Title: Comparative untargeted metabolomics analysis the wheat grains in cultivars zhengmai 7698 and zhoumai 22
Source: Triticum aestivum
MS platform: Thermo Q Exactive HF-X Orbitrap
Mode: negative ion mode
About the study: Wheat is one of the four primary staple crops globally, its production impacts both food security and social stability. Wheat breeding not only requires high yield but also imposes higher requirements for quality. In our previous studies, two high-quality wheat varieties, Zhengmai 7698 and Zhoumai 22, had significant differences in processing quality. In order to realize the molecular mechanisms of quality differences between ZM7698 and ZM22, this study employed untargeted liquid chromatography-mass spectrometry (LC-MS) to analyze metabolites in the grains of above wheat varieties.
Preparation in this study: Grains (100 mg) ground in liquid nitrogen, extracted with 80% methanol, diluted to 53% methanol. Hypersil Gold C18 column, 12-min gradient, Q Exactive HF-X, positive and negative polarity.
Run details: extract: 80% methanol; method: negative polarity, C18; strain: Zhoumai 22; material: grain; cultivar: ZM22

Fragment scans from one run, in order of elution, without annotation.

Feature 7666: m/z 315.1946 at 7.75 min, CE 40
[315.1987, 100]
[110.9746, 29]
[214.0576, 27]
[178.9498, 11]
[297.2429, 8]
[247.2099, 6]
[300.9754, 6]
[121.0664, 5]
[178.9645, 5]
[150.9550, 4]
[266.9888, 4]
[294.9842, 4]
[274.9972, 4]
[313.2425, 3]
[301.0170, 3]
[272.1420, 3]
[214.0360, 2]
[215.1066, 2]
[247.0014, 2]
[226.9946, 2]
[217.1217, 2]
[178.9947, 2]

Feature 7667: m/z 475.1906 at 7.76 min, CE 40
[112.9846, 100]
[339.2152, 82]
[271.2271, 74]
[301.0041, 38]
[413.3440, 18]
[348.7914, 15]
[65.0146, 14]
[415.0025, 14]
[58.9101, 13]
[196.8565, 12]
[58.0415, 12]

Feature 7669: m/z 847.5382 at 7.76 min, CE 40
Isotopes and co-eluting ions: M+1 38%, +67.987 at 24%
[216.2103, 100]
[300.9870, 29]
[279.2374, 15]
[78.9584, 13]
[106.9751, 10]
[60.0040, 8]

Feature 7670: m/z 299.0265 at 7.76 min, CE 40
[299.0283, 100]
[282.9934, 47]
[278.9902, 39]
[150.9893, 21]
[266.9662, 19]
[259.0023, 16]
[116.9955, 14]
[94.9245, 14]
[238.9948, 11]
[190.9945, 11]
[232.9860, 9]
[152.9686, 8]
[294.2242, 7]
[98.9059, 7]
[177.9582, 6]

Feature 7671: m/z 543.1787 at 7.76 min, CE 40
[300.9955, 100]
[112.9847, 90]
[339.2191, 40]
[271.2315, 33]
[475.3481, 23]
[221.1199, 20]
[201.0616, 16]
[180.9739, 14]
[174.8390, 13]
[181.1805, 12]

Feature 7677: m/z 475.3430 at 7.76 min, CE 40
[475.3467, 100]
[112.9844, 68]
[339.2159, 53]
[271.2274, 52]
[300.9722, 39]
[301.0153, 26]
[180.9744, 11]
[413.3491, 9]
[53.0190, 7]

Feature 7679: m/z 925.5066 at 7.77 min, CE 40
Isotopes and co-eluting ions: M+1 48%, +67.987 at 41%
[300.9892, 100]
[710.3266, 31]
[634.1691, 21]
[432.8386, 19]
[846.2260, 18]

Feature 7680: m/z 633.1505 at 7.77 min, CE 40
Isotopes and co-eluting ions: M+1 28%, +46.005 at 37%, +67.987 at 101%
[301.0111, 100]
[300.9672, 67]
[623.6370, 26]
[424.6947, 23]
[82.0122, 22]
[327.1908, 21]
[65.0117, 19]
[365.0913, 19]
[112.9849, 18]
[350.3363, 18]
[375.7132, 18]
[197.8145, 18]

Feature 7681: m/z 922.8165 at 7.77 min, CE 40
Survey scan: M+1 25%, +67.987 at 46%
[216.3534, 100]
[216.3795, 34]
[300.9809, 30]
[759.0035, 16]
[219.6254, 15]
[649.8654, 15]
[71.4612, 12]

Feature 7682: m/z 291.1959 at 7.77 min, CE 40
[291.1952, 100]
[112.9848, 38]
[174.9579, 13]
[204.9916, 12]
[86.9861, 12]
[154.9745, 11]
[250.9966, 11]
[186.9998, 9]
[271.0034, 7]
[166.9945, 7]
[146.9614, 6]
[154.9962, 6]
[222.9629, 6]
[202.9950, 6]
[223.2108, 5]
[207.0079, 5]
[79.9570, 5]
[194.9893, 4]

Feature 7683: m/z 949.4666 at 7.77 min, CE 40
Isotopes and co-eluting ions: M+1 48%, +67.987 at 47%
[300.9732, 100]
[301.0254, 72]
[221.7497, 72]
[409.3152, 36]
[532.0054, 32]

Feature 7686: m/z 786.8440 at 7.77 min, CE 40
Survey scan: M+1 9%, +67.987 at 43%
[220.9500, 100]
[220.9234, 99]
[181.9203, 56]
[632.3063, 44]
[470.4394, 42]
[310.8437, 41]
[344.0097, 39]

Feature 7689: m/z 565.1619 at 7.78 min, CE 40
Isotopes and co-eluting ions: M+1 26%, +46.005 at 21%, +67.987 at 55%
[112.9845, 100]
[300.9808, 17]
[361.2050, 16]
[89.0236, 13]
[293.2151, 11]
[157.0127, 11]
[180.9735, 10]
[248.9635, 9]
[315.1964, 7]
[429.1836, 6]
[132.1613, 5]
[59.0184, 5]

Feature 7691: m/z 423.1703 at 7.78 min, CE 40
[377.1648, 100]
[214.9925, 24]
[214.9658, 15]
[423.1763, 13]
[300.9877, 12]
[218.9843, 8]
[349.1717, 7]
[347.1581, 5]
[278.9885, 4]
[68.9776, 3]
[402.9964, 3]
[267.8015, 3]
[345.8929, 3]

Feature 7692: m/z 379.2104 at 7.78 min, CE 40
[174.9554, 100]
[146.9603, 46]
[242.9435, 24]
[118.9651, 5]
[301.0089, 2]

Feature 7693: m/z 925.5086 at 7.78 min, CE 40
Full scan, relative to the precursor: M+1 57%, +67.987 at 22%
[213.9354, 100]
[213.9617, 69]
[300.9994, 47]
[380.0755, 11]
[868.0491, 11]
[582.6784, 10]
[126.8845, 10]
[645.5316, 10]
[169.0450, 10]
[81.8968, 10]

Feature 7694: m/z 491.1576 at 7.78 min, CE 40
[377.1656, 100]
[213.9292, 68]
[174.9574, 48]
[146.9619, 31]
[213.9675, 27]
[218.9842, 18]
[213.8917, 17]
[301.0089, 16]
[423.1752, 16]
[112.9851, 13]
[125.1001, 12]
[452.9585, 12]
[286.9366, 12]
[300.9690, 11]
[190.8679, 11]
[271.8393, 11]
[208.2619, 11]

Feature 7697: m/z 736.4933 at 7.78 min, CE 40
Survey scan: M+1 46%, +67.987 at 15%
[279.2334, 100]
[277.2174, 89]
[216.0870, 72]
[78.9579, 70]
[736.4942, 53]
[152.9948, 51]
[216.1136, 28]
[301.0008, 23]
[604.3527, 11]
[544.7466, 11]
[568.5529, 11]
[715.7832, 11]
[173.0709, 10]
[125.9039, 10]
[179.8317, 10]
[276.7319, 9]
[55.0003, 9]

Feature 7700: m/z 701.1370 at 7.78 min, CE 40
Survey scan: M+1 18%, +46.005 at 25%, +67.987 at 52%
[300.9858, 100]
[152.9960, 48]
[145.9286, 34]
[74.8835, 32]
[71.8829, 32]

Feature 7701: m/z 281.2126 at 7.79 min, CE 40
[281.2126, 100]
[240.9887, 29]
[260.9992, 16]
[221.0053, 8]
[194.9894, 8]
[204.9924, 6]
[98.0819, 4]

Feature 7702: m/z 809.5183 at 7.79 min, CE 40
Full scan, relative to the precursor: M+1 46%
[301.0017, 100]
[300.9609, 29]
[709.9140, 29]
[78.9584, 22]
[255.2345, 16]
[431.7173, 14]
[84.9534, 13]
[175.1863, 12]

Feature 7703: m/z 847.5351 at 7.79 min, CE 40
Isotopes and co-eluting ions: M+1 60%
[300.9800, 100]
[710.5969, 34]
[710.4508, 25]
[279.2352, 24]
[133.0542, 20]
[719.4609, 20]
[727.7836, 19]
[156.8417, 17]
[71.0156, 17]

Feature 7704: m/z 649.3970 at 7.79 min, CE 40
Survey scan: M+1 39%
[300.9760, 100]
[387.7908, 22]
[379.7359, 21]
[600.9082, 21]
[229.1465, 20]
[121.9785, 19]
[148.1228, 18]

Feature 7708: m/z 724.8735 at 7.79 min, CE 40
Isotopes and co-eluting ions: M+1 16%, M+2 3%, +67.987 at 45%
[300.9847, 100]
[710.3824, 24]
[112.9855, 17]
[180.8716, 13]
[715.6411, 13]
[399.4548, 13]
[60.0808, 13]

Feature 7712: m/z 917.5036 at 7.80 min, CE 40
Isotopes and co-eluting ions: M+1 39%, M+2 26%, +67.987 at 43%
[300.9871, 100]
[711.0812, 30]
[860.0774, 23]
[240.0720, 20]

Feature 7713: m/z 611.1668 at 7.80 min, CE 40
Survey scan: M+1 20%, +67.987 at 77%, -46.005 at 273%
[300.9717, 100]
[301.0083, 99]
[404.2493, 59]
[372.2814, 50]

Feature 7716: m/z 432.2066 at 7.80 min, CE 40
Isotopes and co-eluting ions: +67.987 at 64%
[112.9855, 100]
[364.2234, 82]
[296.2343, 74]
[301.0108, 56]
[131.9857, 46]
[159.9803, 42]
[351.3326, 41]
[162.8322, 39]
[300.9731, 38]
[117.8542, 35]
[163.1493, 34]

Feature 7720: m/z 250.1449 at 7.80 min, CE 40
[250.1445, 100]
[113.9878, 26]
[112.9844, 25]
[181.9769, 1]
[224.8523, 1]
[73.9897, 1]

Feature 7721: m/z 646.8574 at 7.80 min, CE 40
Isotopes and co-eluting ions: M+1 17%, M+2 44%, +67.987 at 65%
[216.0524, 100]
[300.9990, 27]
[512.7781, 10]
[188.8965, 10]
[453.3045, 9]
[57.9912, 9]

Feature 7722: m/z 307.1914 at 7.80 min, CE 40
[102.9556, 100]
[307.1954, 22]
[214.2701, 20]
[112.9844, 14]
[170.9434, 9]
[300.9859, 7]
[266.9927, 6]
[238.9351, 4]
[286.9953, 3]
[289.1852, 3]
[190.9946, 3]
[216.9913, 2]
[174.9570, 2]
[240.9915, 2]
[247.0016, 2]

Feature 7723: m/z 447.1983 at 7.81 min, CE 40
[174.9554, 100]
[242.9433, 48]
[146.9603, 46]
[310.9297, 7]
[118.9653, 4]
[112.9858, 3]
[174.9307, 3]
[160.9780, 2]
[242.9180, 2]

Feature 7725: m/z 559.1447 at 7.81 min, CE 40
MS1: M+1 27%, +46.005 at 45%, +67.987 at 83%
[300.9908, 100]
[174.9573, 37]
[377.1704, 27]
[218.9837, 21]
[146.9617, 18]
[112.9852, 12]
[151.1106, 11]
[334.8109, 11]

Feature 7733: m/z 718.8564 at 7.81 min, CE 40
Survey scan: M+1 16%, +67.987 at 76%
[215.8895, 100]
[215.8634, 72]
[300.9928, 50]
[156.8289, 19]
[591.5980, 18]
[660.0403, 15]

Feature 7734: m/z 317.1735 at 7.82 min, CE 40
[112.9846, 100]
[180.9725, 11]
[317.1776, 7]
[299.1629, 4]
[248.9604, 3]
[231.1757, 3]

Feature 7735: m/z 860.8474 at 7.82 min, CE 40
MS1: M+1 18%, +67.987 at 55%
[301.0055, 100]
[197.9728, 58]
[354.2841, 50]
[279.1649, 49]
[213.1661, 49]

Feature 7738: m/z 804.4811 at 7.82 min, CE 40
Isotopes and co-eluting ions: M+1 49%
[300.9814, 100]
[221.7552, 47]
[430.1672, 32]
[200.2055, 31]
[183.2040, 29]
[720.6282, 27]

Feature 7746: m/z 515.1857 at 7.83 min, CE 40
[174.9555, 100]
[242.9434, 47]
[146.9604, 39]
[310.9316, 15]
[112.9844, 5]
[301.0120, 5]
[379.1878, 3]
[118.9666, 3]
[300.9681, 3]
[174.9308, 3]
[315.1967, 2]

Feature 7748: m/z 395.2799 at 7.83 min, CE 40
[395.2803, 100]
[146.9380, 72]
[300.9960, 66]
[190.9280, 65]
[102.9478, 58]
[377.1697, 32]
[309.2115, 25]
[375.0001, 17]
[379.1862, 17]
[351.1686, 15]
[174.9577, 14]
[258.9191, 12]
[314.9889, 12]
[326.9937, 11]
[354.9901, 10]
[185.0165, 10]
[112.9856, 9]
[361.1745, 9]
[94.8578, 7]
[258.2023, 7]
[63.9349, 7]

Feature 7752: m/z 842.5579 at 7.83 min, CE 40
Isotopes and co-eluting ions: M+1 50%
[301.0010, 100]
[279.2370, 31]
[718.9686, 25]
[639.2384, 23]

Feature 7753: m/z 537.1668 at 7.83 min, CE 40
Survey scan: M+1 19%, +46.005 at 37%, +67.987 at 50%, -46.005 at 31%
[213.8212, 100]
[112.9845, 79]
[300.9833, 27]
[401.1985, 22]
[469.1859, 16]
[315.1967, 12]
[355.1852, 12]
[299.2025, 9]
[174.9571, 8]
[277.2194, 7]
[219.1007, 7]
[412.2333, 6]
[333.2095, 6]
[233.1165, 6]
[455.4768, 6]
[192.2025, 5]
[104.1204, 5]
[450.1964, 5]

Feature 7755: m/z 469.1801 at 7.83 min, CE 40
[112.9845, 100]
[355.1794, 47]
[401.1974, 27]
[315.1992, 25]
[333.2089, 17]
[300.9756, 17]
[299.2044, 16]
[248.9625, 14]
[301.0092, 14]
[277.2209, 13]
[207.1012, 12]
[331.1941, 12]
[448.9989, 10]
[174.9573, 9]
[276.9934, 9]
[262.8190, 9]
[233.1192, 9]
[183.1083, 8]
[344.0022, 8]
[141.9309, 8]
[50.9128, 8]

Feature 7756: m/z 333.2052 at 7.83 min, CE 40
[265.1472, 100]
[218.1766, 68]
[112.9845, 62]
[96.9589, 53]
[315.1981, 34]
[333.2102, 33]
[233.1185, 22]
[219.1018, 22]
[292.9871, 20]
[266.9904, 17]
[312.9956, 17]
[299.2017, 17]
[277.2205, 16]
[113.0970, 15]
[331.1930, 13]
[207.1017, 12]
[289.1833, 11]
[189.0002, 11]
[224.9989, 10]
[54.9662, 8]

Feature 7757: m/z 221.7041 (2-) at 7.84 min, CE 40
[154.9921, 100]
[301.0113, 67]
[300.9682, 46]
[200.9993, 39]
[206.0237, 34]
[62.5498, 25]
[180.9924, 20]
[192.9913, 17]
[191.0002, 17]
[62.5467, 16]
[228.4692, 15]
[382.1378, 14]
[56.2180, 13]
[159.1342, 13]
[92.1719, 13]
[288.7833, 13]
[95.5219, 13]
[50.1344, 12]
[62.2727, 12]
[159.0826, 12]

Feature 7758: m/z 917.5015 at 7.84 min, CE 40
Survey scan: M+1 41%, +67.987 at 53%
[301.0021, 100]
[406.2048, 49]
[88.8927, 45]
[137.8854, 40]

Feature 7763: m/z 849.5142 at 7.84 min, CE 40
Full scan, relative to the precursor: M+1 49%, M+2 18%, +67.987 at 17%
[78.9579, 100]
[300.9917, 85]
[279.2320, 74]
[271.2281, 69]
[241.0155, 48]
[216.2628, 44]
[152.9970, 43]
[96.9690, 27]
[65.0396, 14]

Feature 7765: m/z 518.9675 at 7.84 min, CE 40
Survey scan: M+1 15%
[215.1829, 100]
[268.9830, 39]
[168.9905, 33]
[218.9888, 27]
[318.9832, 22]
[110.9755, 20]
[178.9652, 18]
[300.9745, 18]
[118.9923, 16]
[215.2072, 15]
[314.9442, 12]
[282.7590, 9]
[300.1668, 9]
[60.9663, 9]
[220.0608, 8]
[213.7829, 8]

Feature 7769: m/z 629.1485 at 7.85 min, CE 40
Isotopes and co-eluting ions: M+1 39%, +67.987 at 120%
[216.2666, 100]
[301.0090, 95]
[174.9561, 42]
[78.1067, 30]
[245.8480, 29]
[146.1202, 26]
[103.0557, 25]

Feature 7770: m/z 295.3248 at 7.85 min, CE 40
[277.2169, 100]
[195.1386, 72]
[171.1021, 18]
[277.1846, 15]
[183.1021, 11]
[113.0960, 9]
[59.0127, 6]
[183.1392, 6]
[179.1429, 5]

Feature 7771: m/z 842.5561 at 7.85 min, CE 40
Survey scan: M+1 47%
[300.9776, 100]
[221.7460, 46]
[229.8487, 34]
[554.9572, 34]
[637.6749, 34]
[169.1297, 31]
[60.9909, 28]

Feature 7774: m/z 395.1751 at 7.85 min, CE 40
[146.9375, 100]
[215.1810, 98]
[190.9280, 98]
[102.9477, 90]
[377.1712, 48]
[300.9963, 44]
[309.2126, 41]
[351.1693, 39]
[215.2050, 37]
[199.1348, 25]
[96.9598, 24]
[214.8028, 24]
[265.1501, 23]
[379.1850, 21]
[375.0010, 21]
[214.7588, 17]
[215.1602, 16]
[349.1717, 14]
[215.1477, 13]
[361.1769, 13]
[174.9586, 12]
[125.1352, 12]

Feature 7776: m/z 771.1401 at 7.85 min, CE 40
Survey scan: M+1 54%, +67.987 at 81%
[301.0040, 100]
[112.9853, 48]
[727.7095, 37]
[424.8837, 35]
[279.2345, 33]
[393.2960, 32]
[335.1576, 31]
[60.9593, 29]
[99.9265, 27]

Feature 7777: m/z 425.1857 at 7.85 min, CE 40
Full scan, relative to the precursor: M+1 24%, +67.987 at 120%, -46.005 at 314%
[379.1807, 100]
[300.9915, 30]
[340.0887, 8]
[174.9571, 8]
[146.9622, 7]
[405.0016, 6]
[112.9848, 6]
[349.1724, 5]
[384.9941, 4]
[297.1047, 4]
[251.0263, 4]
[288.9413, 4]
[71.9209, 3]

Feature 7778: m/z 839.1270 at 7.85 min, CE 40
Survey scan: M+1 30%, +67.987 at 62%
[301.0074, 100]
[710.5950, 46]
[287.1817, 27]
[292.2121, 25]
[528.1257, 23]
[70.0803, 20]

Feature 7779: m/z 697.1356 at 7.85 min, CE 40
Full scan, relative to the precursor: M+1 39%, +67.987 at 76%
[216.0170, 100]
[300.9760, 21]
[301.0107, 14]
[408.0386, 10]
[112.9975, 9]
[63.0326, 9]

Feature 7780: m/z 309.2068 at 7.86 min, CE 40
[104.9528, 100]
[96.9589, 51]
[301.0079, 26]
[288.9957, 24]
[110.9758, 23]
[240.9922, 23]
[291.2001, 22]
[240.9357, 19]
[204.9917, 17]
[241.1850, 17]
[112.9856, 16]
[300.9665, 14]
[268.9862, 10]
[174.9566, 9]
[178.9503, 9]
[209.1195, 9]
[242.9863, 8]
[224.9974, 7]
[248.9983, 6]

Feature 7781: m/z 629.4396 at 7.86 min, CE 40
[300.9774, 100]
[295.2309, 34]
[174.9569, 31]
[379.1823, 28]
[315.1992, 27]
[447.1705, 23]
[146.9625, 23]
[333.2093, 22]
[205.1216, 17]

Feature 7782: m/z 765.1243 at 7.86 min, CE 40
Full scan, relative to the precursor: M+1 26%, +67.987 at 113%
[300.9969, 100]
[300.9341, 44]
[221.7523, 39]
[510.9887, 38]
[407.0140, 31]
[692.0399, 31]
[632.1423, 30]
[84.0856, 26]

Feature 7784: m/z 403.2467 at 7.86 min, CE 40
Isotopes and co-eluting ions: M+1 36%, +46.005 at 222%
[403.2515, 100]
[216.2722, 79]
[300.9986, 64]
[317.1775, 61]
[221.1183, 52]
[181.1246, 32]
[216.2519, 25]
[385.2412, 25]
[214.8422, 23]
[362.9919, 22]
[299.1656, 22]
[314.9906, 22]
[182.9710, 20]
[295.0054, 18]
[88.9325, 18]
[80.0754, 17]
[189.1074, 16]

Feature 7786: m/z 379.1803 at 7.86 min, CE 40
[174.9554, 100]
[379.1794, 65]
[146.9602, 47]
[242.9434, 24]
[315.1947, 16]
[293.2126, 12]
[340.0836, 7]
[118.9652, 6]
[215.8818, 5]
[349.1696, 5]
[333.2050, 5]
[160.9760, 4]
[95.0489, 4]
[299.1994, 3]
[223.1339, 3]
[297.1023, 3]
[251.0244, 3]
[331.1909, 3]
[311.2228, 2]

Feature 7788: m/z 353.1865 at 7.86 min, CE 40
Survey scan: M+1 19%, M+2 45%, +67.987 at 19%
[353.1871, 100]
[295.2277, 28]
[148.9563, 17]
[216.9449, 9]
[277.2177, 9]
[195.1401, 8]
[96.9596, 7]
[285.2111, 5]
[120.9618, 5]
[300.9820, 4]
[332.9952, 4]
[264.9935, 4]
[312.9893, 4]
[171.1025, 3]
[284.9357, 3]
[317.2158, 3]
[228.9898, 2]
[174.9557, 2]
[325.0037, 2]
[156.0038, 2]

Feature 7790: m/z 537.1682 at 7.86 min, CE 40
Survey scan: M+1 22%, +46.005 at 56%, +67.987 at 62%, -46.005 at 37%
[112.9844, 100]
[300.9961, 97]
[265.1476, 61]
[333.1404, 39]
[401.1984, 30]
[96.9596, 25]
[469.1885, 25]
[315.1976, 17]
[180.9742, 17]
[333.2124, 16]
[299.2031, 15]
[345.2111, 13]
[277.2205, 13]
[248.9645, 13]
[84.0647, 13]
[374.9794, 11]
[186.0391, 11]
[247.2122, 11]
[287.7839, 11]

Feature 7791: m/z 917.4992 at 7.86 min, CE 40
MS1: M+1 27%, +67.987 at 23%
[214.2642, 100]
[300.9815, 65]
[797.2934, 19]
[316.0692, 17]
[98.8746, 16]

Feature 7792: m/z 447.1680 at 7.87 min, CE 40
[174.9555, 100]
[146.9603, 49]
[242.9436, 46]
[379.1788, 25]
[112.9847, 7]
[300.9800, 7]
[310.9298, 6]
[315.1946, 5]
[118.9666, 3]
[340.0893, 3]
[174.9303, 3]
[293.2151, 3]
[225.0102, 3]
[333.2086, 2]
